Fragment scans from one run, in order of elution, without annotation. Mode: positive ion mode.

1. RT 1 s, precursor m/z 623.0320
ProductMz	125.9581	269.9210	287.9335	289.9285	290.9128	291.9250	329.9469	331.9428	333.9370	351.9491	353.9440	373.9546	393.9621	395.9579	413.9698	415.9640	455.9817	457.9769	475.9888	477.9843	478.9836	540.0038	541.0058	558.0150	559.0173	623.0319
Int.	37	46	40	78	43	35	41	112	46	93	48	51	222	46	134	146	192	61	218	371	42	942	96	307	41	999

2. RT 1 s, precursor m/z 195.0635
ProductMz	70.0207	70.9144	72.8934	81.0047	83.0195	98.0221	98.9378	100.0382	109.0031	110.0348	111.0364	114.9121	116.9524	123.0085	124.0784	132.9254	138.0347	139.0374	142.9254	148.9430	150.9393	151.0709	154.0444	168.9489	169.1078	180.0396	195.0636
Int.	49	11	28	14	84	51	57	10	37	288	22	17	35	172	30	97	999	84	16	30	80	14	59	16	13	10	257

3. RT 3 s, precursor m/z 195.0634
ProductMz	69.0009	70.0209	70.9150	72.0378	72.8935	83.0189	98.0214	98.9360	100.0371	109.0028	110.0350	111.0205	111.0379	114.9126	116.9508	123.0088	124.0783	132.9258	138.0345	139.0378	142.9234	148.9403	150.9390	154.0448	168.9503	195.0628
Int.	16	27	17	15	40	61	20	43	15	42	269	14	19	25	28	169	29	77	999	97	11	22	81	56	13	314

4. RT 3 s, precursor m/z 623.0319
ProductMz	125.9576	269.9194	274.9161	287.9335	289.9268	291.9232	329.9458	331.9419	333.9372	351.9483	353.9438	373.9537	393.9619	395.9580	413.9690	415.9643	455.9814	457.9784	475.9874	477.9839	478.9810	540.0037	541.0082	558.0145	559.0175	623.0315
Int.	43	43	34	36	63	35	44	123	39	88	49	42	234	43	155	142	191	68	199	364	38	988	102	317	36	999

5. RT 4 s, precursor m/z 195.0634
ProductMz	68.9998	70.0210	70.9139	72.8934	82.0160	83.0185	88.9286	90.9086	98.0220	98.9372	109.0032	110.0350	111.0185	111.0373	116.9503	123.0086	124.0770	132.9261	138.0343	139.0378	141.1087	142.9243	148.9429	150.9389	152.9781	153.0361	154.0438	155.9448	168.9530	195.0638
Int.	23	25	15	26	11	74	12	12	28	40	43	280	15	19	18	173	18	102	999	75	15	16	14	74	15	11	50	13	16	234

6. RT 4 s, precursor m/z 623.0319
ProductMz	125.9579	269.9195	287.9311	289.9277	290.9106	291.9236	329.9449	331.9406	351.9490	353.9439	373.9532	393.9623	395.9575	413.9688	415.9646	455.9817	457.9788	475.9886	477.9842	478.9845	540.0030	541.0051	558.0150	559.0171	623.0313
Int.	37	42	41	75	44	40	37	107	95	45	37	216	38	136	134	188	56	192	344	45	924	91	299	43	999

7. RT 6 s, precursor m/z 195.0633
ProductMz	69.0006	70.0201	70.9140	72.0369	72.8942	83.0188	84.0215	90.9080	94.9694	97.0054	98.0229	98.9374	108.0196	109.0036	110.0350	111.0200	111.0408	111.9490	114.9127	116.9499	123.0089	124.0135	124.0775	132.9257	134.9641	138.0347	139.0368	142.9235	148.9422	150.9391	153.0363	154.0428	168.9496	169.1070	180.0752	195.0631
Int.	19	31	26	24	49	87	11	21	18	12	34	73	11	39	275	13	24	10	17	32	165	16	29	75	22	999	74	13	12	128	21	44	11	21	11	311

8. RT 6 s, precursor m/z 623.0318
ProductMz	125.9583	269.9203	289.9280	290.9126	291.9243	311.9326	329.9460	331.9414	333.9361	351.9489	353.9444	373.9548	391.9649	393.9614	395.9575	413.9692	415.9648	455.9818	457.9769	475.9883	477.9842	478.9814	540.0033	541.0051	558.0140	559.0176	623.0320
Int.	38	35	63	46	44	35	41	126	34	81	40	51	36	208	43	134	141	182	57	213	384	41	893	99	296	35	999

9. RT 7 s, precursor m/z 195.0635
ProductMz	69.0005	70.0219	70.9145	72.8938	81.0043	83.0191	90.9074	98.0211	98.9375	109.0031	110.0349	111.0195	111.0388	116.9504	123.0089	124.0106	124.0780	132.9256	134.9622	138.0345	139.0366	142.9253	148.9413	150.9388	154.0438	155.0513	155.9459	166.9554	168.9509	169.1063	173.9591	195.0633
Int.	17	36	21	46	13	93	17	35	42	36	286	13	21	23	181	17	25	97	18	999	77	15	13	103	60	10	10	13	18	23	14	293

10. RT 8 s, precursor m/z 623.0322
ProductMz	125.9576	269.9189	287.9324	289.9290	290.9128	291.9243	309.9385	329.9445	331.9413	333.9381	349.9530	351.9486	353.9444	373.9543	393.9624	395.9581	413.9700	415.9650	455.9807	457.9783	475.9889	477.9846	540.0032	541.0049	558.0139	623.0309
Int.	37	49	53	63	47	38	38	36	121	41	39	102	38	41	241	50	157	139	211	66	235	395	988	106	347	999

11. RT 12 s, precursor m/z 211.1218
ProductMz	70.0207	72.0015	85.9619	86.0559	91.0144	94.9700	95.0316	98.0215	99.0252	111.9933	114.0563	115.9682	118.0302	123.9599	124.9793	126.0432	127.0549	132.0696	132.9255	134.0271	137.0370	137.8930	138.0967	139.1003	145.9754	148.9433	150.9206	150.9394	153.0371	154.0442	155.0485	155.1262	166.0958	183.1222	184.1273	211.1212
Int.	528	84	78	338	57	80	57	659	75	55	228	78	64	57	87	61	89	170	92	75	57	66	716	82	64	138	61	213	131	999	165	160	58	471	75	714

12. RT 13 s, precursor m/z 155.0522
ProductMz	63.9526	70.0208	70.9137	72.8936	78.9787	79.9806	81.0037	82.0107	82.0246	83.0191	90.9079	93.0047	94.9699	95.0223	103.9770	107.9741	110.0352	121.0060	127.0567	132.9263	150.9390	155.0523
Int.	310	98	59	208	999	31	43	98	89	253	61	231	37	55	45	26	762	33	70	62	104	61

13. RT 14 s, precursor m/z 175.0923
ProductMz	70.0212	71.0246	71.9082	72.8931	84.0395	85.9635	94.9692	96.0059	98.9368	103.9760	112.0545	113.0363	115.0509	115.9704	116.0361	116.9518	124.9761	130.0646	134.9645	150.9370
Int.	999	74	23	31	23	44	126	25	233	63	19	19	19	22	61	114	39	152	44	23

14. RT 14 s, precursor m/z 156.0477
ProductMz	68.0058	70.0224	70.9139	72.8936	78.9802	81.0026	82.0110	83.0190	93.0056	94.9702	95.0212	98.9352	110.0350	111.0206	111.0378
Int.	43	41	43	160	104	116	231	645	563	67	95	59	999	50	52

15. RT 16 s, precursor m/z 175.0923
ProductMz	60.0100	63.9528	70.0211	71.0051	71.0245	72.0364	72.8933	73.0195	84.0029	84.0407	86.0528	96.0055	97.0092	98.0217	98.9371	100.9669	103.9769	110.0383	112.0374	116.0357	116.9504	130.0652	134.9633	148.0181	152.9816	158.0645	175.0894
Int.	30	16	999	67	72	44	20	18	18	103	26	700	29	29	195	26	31	26	17	98	85	156	32	16	27	24	57

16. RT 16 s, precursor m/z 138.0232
ProductMz	64.9687	64.9935	65.9893	66.9856	70.0204	77.9917	78.9994	80.0051	81.9981	82.9813	91.0147	91.9851	92.0099	92.9687	92.9876	93.0179	94.0011	94.0260	95.0028	95.0272	96.0058	109.0140	109.9988	110.0235	111.0253	118.8863	119.0007	120.0044	125.0142	128.0136	136.0088	136.0296	138.0232
Int.	25	40	13	19	24	71	68	18	73	13	32	175	240	21	14	90	168	268	14	24	35	34	366	144	11	12	999	97	27	14	18	242	494

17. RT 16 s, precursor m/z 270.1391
ProductMz	70.0207	86.0190	98.0216	110.0348	112.0473	114.0184	116.0360	120.0467	123.0209	126.0571	136.0293	137.0147	138.0257	141.0349	142.0368	148.9424	153.0357	156.0467	164.0886	165.0745	166.0774	166.9548	169.0348	170.0414	175.0921	182.1023	183.0869	184.0899	192.9371	193.0726	195.0577	210.1009	210.9493	211.0850	212.0884	270.1386
Int.	29	41	53	126	16	15	11	60	20	11	51	52	22	242	16	38	24	47	13	239	18	22	12	23	12	14	170	16	23	19	32	70	13	999	75	78

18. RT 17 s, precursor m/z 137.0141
ProductMz	62.9436	64.9712	64.9939	66.9841	77.9913	81.9988	85.9623	91.0140	91.9852	92.0108	92.9683	92.9867	93.0175	94.0007	94.0262	94.9692	96.0061	103.9765	107.0121	109.0159	109.9982	110.0236	111.0012	119.0006	119.9836	120.0030	137.0142
Int.	13	14	11	23	22	51	16	64	166	45	14	15	38	82	84	34	10	10	21	43	218	19	22	999	12	54	356

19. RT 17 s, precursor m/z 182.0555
ProductMz	76.9962	78.9791	79.0136	84.0403	86.0188	91.0149	92.0186	94.0261	95.0103	96.0132	98.9371	103.0167	105.0073	107.0128	107.0358	108.0310	109.0281	110.0325	116.9495	117.0233	118.0294	119.0148	120.0173	123.0101	123.9572	124.0135	134.0277	134.8869	136.0438	137.0461	147.0138	152.9586	153.1090	165.0269	167.9567	182.0557
Int.	45	17	14	30	28	999	53	34	354	39	20	24	40	254	15	16	32	21	25	24	50	511	54	301	54	60	15	42	410	53	37	18	21	14	33	16

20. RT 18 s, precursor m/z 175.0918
ProductMz	67.9476	68.0050	70.0208	71.9097	72.0369	76.9550	78.9800	84.0040	84.0395	85.9635	94.9697	95.9680	96.0054	97.0092	97.9555	98.9374	100.0387	103.9766	106.9639	108.9566	109.9528	110.0413	114.9108	115.9696	116.0366	116.9516	117.9658	124.9769	130.0668	132.9248	134.9632	136.9693	145.9756	150.9397	152.9593	152.9810
Int.	38	35	92	30	31	60	29	20	89	179	616	23	999	45	42	391	24	271	44	26	49	18	23	252	18	147	26	265	23	24	49	28	29	31	20	38

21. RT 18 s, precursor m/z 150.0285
ProductMz	60.9655	70.9521	80.0070	84.0399	86.9843	92.0115	95.0174	101.9593	102.0172	106.9982	108.0065	109.9985	132.9994	134.0157	134.9982
Int.	121	55	67	68	119	70	61	55	88	88	116	510	127	81	999

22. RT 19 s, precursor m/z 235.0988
ProductMz	70.0211	81.0031	82.0112	83.0190	93.0055	95.0217	98.0215	98.9373	110.0352	111.0380	121.0053	121.0421	123.0212	125.0375	137.0387	138.0349	149.0411	153.0362	154.0442	162.0742	163.0779	166.0331	189.0885	190.0729	207.1011	217.0862	218.0713	235.0987
Int.	46	36	89	66	75	13	13	17	999	48	40	15	15	15	30	25	34	12	55	164	12	48	10	18	71	72	15	419

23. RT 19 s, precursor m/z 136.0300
ProductMz	64.9688	66.9840	76.9708	81.9991	91.0150	91.9850	94.0010	94.9689	107.0125	109.0146	109.9989	119.0007	120.0030	136.0300
Int.	25	18	12	39	27	185	90	12	13	35	169	999	73	333

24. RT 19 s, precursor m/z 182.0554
ProductMz	64.9933	68.0048	76.9958	84.0395	86.0201	91.0147	92.0182	94.0264	95.0102	96.0136	98.9369	103.0167	105.0081	107.0125	107.0355	108.0147	109.0278	110.0359	114.0182	117.0224	118.0304	119.0147	120.0191	120.0452	121.0310	122.0258	123.0103	124.0126	136.0439	137.0473	147.0133	153.1095	165.0274
Int.	28	22	58	30	47	999	90	17	425	13	16	27	32	222	12	15	14	24	19	27	73	501	40	11	13	23	281	20	379	45	42	13	13

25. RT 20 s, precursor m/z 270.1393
ProductMz	70.0219	83.0194	86.0197	86.0553	93.0063	94.0022	95.0208	98.0217	109.9989	110.0349	111.0382	114.0188	119.0009	120.0462	121.0313	123.0220	132.0699	136.0300	137.0141	138.0166	141.0346	148.0560	148.9427	156.0470	165.0745	170.0401	178.1091	183.0870	193.0743	195.0632	210.1012	210.9490	211.0855	212.0874	221.0817	270.1381
Int.	14	30	27	54	34	15	12	29	21	280	16	12	43	38	14	18	38	137	999	74	184	16	16	13	191	17	22	117	66	19	39	13	652	69	14	43

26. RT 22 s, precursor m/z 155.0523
ProductMz	63.9525	66.9974	68.0051	70.0210	71.0248	72.8946	78.9790	80.0075	82.0238	83.0289	84.0386	84.9987	94.0244	94.9713	97.0372	98.0216	99.0533	109.0161	110.0237	112.0401	112.9992	114.0062	125.0362	127.0531	128.0564	138.0220	153.0348	155.0520
Int.	47	10	32	935	39	18	140	25	572	77	12	184	10	9	16	76	114	10	55	20	10	28	20	364	42	19	38	999

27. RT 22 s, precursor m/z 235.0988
ProductMz	63.9529	70.0210	78.9790	81.0030	82.0113	83.0192	84.9989	93.0058	95.0211	98.0220	98.9367	99.0524	110.0351	111.0381	116.9507	121.0054	121.0420	123.0209	125.0379	127.0529	132.9268	137.0392	138.0350	146.0290	148.9417	149.0400	153.0371	154.0445	155.0523	156.0555	157.0572	162.0742	166.0329	207.1004	217.0864	235.0983
Int.	17	101	114	36	90	65	14	74	20	20	69	13	999	45	39	37	18	16	17	121	16	31	21	16	13	36	21	53	999	126	14	151	48	58	58	337

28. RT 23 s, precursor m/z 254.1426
ProductMz	70.0209	97.0370	98.0218	98.9372	99.0269	116.9507	122.0623	125.0373	126.0406	154.0446	166.1063	167.0903	168.0934	193.0729	194.1041	195.0883	196.0916	254.1424
Int.	36	12	117	43	10	19	32	238	15	23	16	343	30	11	62	999	108	69

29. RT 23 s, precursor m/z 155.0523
ProductMz	63.9529	68.0050	70.0209	71.0245	72.8935	78.9792	80.0074	82.0236	83.0290	84.9987	86.0019	97.0379	98.0220	99.0535	109.0403	110.0231	112.0402	114.0079	125.0378	127.0531	128.0560	138.0222	153.0356	155.0525
Int.	58	29	999	45	11	170	35	590	64	172	15	20	79	121	13	60	10	19	10	459	36	17	47	904

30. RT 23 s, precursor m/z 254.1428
ProductMz	70.0209	98.0217	98.9372	110.0348	116.9510	122.0625	125.0373	126.0408	154.0444	166.1060	167.0903	168.0936	193.0731	194.1042	195.0885	196.0916	254.1426
Int.	34	120	31	10	13	37	237	16	28	18	349	32	12	56	999	107	66

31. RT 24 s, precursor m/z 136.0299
ProductMz	64.9702	66.9854	86.9527	91.0171	91.9847	94.0005	94.0230	94.9691	95.0216	103.9778	109.0140	110.0229	119.0005	120.0023	123.0330	136.0305
Int.	39	37	26	60	323	70	34	76	34	29	83	25	999	67	26	481

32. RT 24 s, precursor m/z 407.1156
ProductMz	70.0213	98.9374	110.0349	116.9511	120.0468	127.0528	129.0697	134.9645	136.0370	136.9433	152.9773	155.0529	175.0918	176.9631	182.0533	192.9368	194.9757	195.0634	195.0877	196.0919	210.9478	211.0811	211.1198	212.9870	247.0402	251.9576	253.0314	254.1426	254.9841	255.1469	260.0797	271.0431	272.0469	289.0558	290.0600	381.0766
Int.	46	972	42	559	51	54	112	292	55	35	110	88	48	700	33	63	999	38	89	36	63	31	34	290	86	31	188	128	66	39	39	479	62	484	35	56

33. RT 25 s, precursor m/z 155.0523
ProductMz	62.9454	63.9525	68.0031	70.0213	70.9122	71.0231	72.8933	78.9791	82.0237	83.0328	84.0394	84.9985	85.9617	90.9081	94.9700	98.0215	99.0531	100.9028	103.9764	108.0373	109.0367	110.0234	114.0082	124.0257	127.0528	128.0568	132.9256	137.0383	150.9373	153.0356	155.0523
Int.	24	262	31	495	24	24	131	999	439	37	31	174	28	63	82	77	125	23	70	21	28	42	34	37	293	27	69	21	48	32	625

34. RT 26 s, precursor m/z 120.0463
ProductMz	64.9937	76.9957	77.9996	80.9921	91.0145	92.0169	93.0296	95.0102	102.0075	103.0168	104.0197	105.0090	106.0122	117.0218	118.0310	120.0464
Int.	33	361	34	64	584	58	32	156	80	999	138	157	21	14	123	135

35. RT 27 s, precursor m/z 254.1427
ProductMz	70.0210	98.0218	98.9372	110.0355	111.0377	116.9511	122.0625	125.0372	126.0396	134.9642	152.0767	154.0444	167.0901	168.0934	169.1058	179.1110	193.0724	194.1047	195.0885	196.0917	197.1040	254.1428
Int.	41	126	57	48	28	23	29	242	15	16	16	32	331	32	39	14	12	42	999	112	41	64

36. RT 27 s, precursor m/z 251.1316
ProductMz	70.0206	81.0030	82.0114	83.0188	86.0554	93.0057	95.0213	98.0218	98.9375	110.0350	111.0209	111.0382	120.0463	121.0059	122.0381	122.0621	123.0211	125.0368	136.0292	138.0339	154.0448	166.0331	166.0594	167.0902	178.1075	179.1110	190.1096	194.1049	195.0884	196.0900	205.1219	206.1057	223.1340	233.1185	234.1026	251.1311
Int.	20	27	71	65	35	69	55	69	21	999	11	63	90	18	10	17	13	125	18	18	16	61	15	185	322	32	23	17	572	15	12	12	55	18	40	111

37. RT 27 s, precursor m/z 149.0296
ProductMz	76.9956	79.0119	80.0155	91.0144	93.0302	95.0107	102.0063	103.0169	104.0195	105.0078	107.0132	108.0083	109.0175	120.0100	122.0282	126.0195
Int.	211	135	50	309	102	134	29	999	102	102	38	116	68	77	47	31

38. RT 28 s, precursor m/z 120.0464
ProductMz	64.9952	76.9958	77.9976	79.0112	80.0055	80.9915	91.0147	92.0181	93.0288	95.0092	102.0096	103.0169	104.0203	105.0087	117.0222	118.0305	120.0464
Int.	56	482	37	17	31	87	606	92	43	116	127	999	212	93	30	123	145

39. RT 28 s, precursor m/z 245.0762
ProductMz	93.0309	103.0169	104.0205	107.0125	120.0463	121.0498	125.0372	131.0166	149.0298	166.0584	167.0618	181.0714	182.0743
Int.	14	119	11	21	999	101	44	27	16	117	13	115	13

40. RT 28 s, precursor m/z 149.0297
ProductMz	76.9954	79.0126	80.9934	84.0392	91.0137	92.0204	93.0304	95.0108	102.0084	103.0168	103.9770	104.0192	105.0075	106.0110	108.0068	109.0167	120.0068	120.0472	122.0251	126.0190	133.0190	135.0348
Int.	202	195	49	86	281	57	88	93	56	999	83	135	108	63	208	130	58	50	63	52	64	59

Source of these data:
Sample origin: Paenibacillus
Acquired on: impact HD
Study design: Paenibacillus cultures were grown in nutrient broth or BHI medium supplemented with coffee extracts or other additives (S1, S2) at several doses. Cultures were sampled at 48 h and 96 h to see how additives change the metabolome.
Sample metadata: treatment: coffee extract; medium: BHI; time: 96 h; material: bacterial culture extract
Study: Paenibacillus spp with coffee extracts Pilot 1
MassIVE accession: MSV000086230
